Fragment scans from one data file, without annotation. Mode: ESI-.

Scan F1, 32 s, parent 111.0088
111.0090 999
67.0190 142

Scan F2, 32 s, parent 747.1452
747.1452 50
619.0379 165
407.0330 41
406.0319 151
405.0285 999

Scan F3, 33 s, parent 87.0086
87.0086 999

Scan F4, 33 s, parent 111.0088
111.0088 999
87.0086 92

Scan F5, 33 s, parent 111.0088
111.0089 999
67.0189 157

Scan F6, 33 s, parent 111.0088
111.0090 999
67.0189 152

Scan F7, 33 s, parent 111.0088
111.0089 999
67.0189 225

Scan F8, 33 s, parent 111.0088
111.0089 999
67.0190 148

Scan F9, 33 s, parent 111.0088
111.0089 999
67.0190 220

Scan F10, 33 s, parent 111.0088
111.0090 999
67.0190 216

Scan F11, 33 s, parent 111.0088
111.0089 999
67.0190 192

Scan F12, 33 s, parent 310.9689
310.9703 123
202.0788 72
191.0199 999
111.0089 321
87.0089 79

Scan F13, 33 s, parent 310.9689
310.9702 123
202.0788 88
191.0197 999
111.0088 336
87.0088 81

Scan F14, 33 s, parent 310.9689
310.9704 107
202.0788 78
191.0198 999
111.0089 333
87.0088 84

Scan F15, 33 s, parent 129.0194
129.0195 356
85.0296 999

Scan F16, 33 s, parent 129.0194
129.0195 408
85.0296 999

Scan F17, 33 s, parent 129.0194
129.0195 430
85.0296 999

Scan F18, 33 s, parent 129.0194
129.0196 443
85.0296 999

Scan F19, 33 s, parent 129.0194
129.0195 380
85.0295 999

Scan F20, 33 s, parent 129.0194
129.0196 413
85.0295 999

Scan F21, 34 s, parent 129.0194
129.0194 377
85.0295 999

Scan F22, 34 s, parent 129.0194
129.0195 360
85.0296 999

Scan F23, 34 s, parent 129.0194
129.0195 431
85.0295 999

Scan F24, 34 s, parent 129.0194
129.0195 395
85.0295 999

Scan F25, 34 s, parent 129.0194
129.0195 396
85.0295 999

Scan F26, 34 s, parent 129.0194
129.0195 411
85.0295 999

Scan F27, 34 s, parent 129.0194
129.0196 421
85.0295 999

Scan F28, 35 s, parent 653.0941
191.0197 999
111.0089 999
87.0088 354

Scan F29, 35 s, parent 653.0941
191.0196 999
111.0088 951

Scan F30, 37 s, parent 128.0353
128.0354 999
85.0294 93

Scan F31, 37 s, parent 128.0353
128.0354 999
85.0295 309

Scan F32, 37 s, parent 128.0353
128.0355 999
85.0295 101

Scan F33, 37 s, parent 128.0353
128.0354 999
85.0295 89

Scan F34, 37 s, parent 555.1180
555.1180 853
379.0813 257
378.0889 117
377.0854 999

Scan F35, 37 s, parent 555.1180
555.1184 473
213.0017 999
202.0788 113
169.0120 90
87.0088 466

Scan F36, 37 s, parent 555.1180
555.1184 449
213.0018 999
87.0088 480

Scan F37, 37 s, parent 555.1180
555.1187 535
213.0018 999
87.0088 419

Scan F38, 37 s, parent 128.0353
128.0355 999
85.0295 75

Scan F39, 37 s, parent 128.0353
128.0355 999
85.0295 241

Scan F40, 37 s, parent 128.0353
128.0355 999
85.0295 97
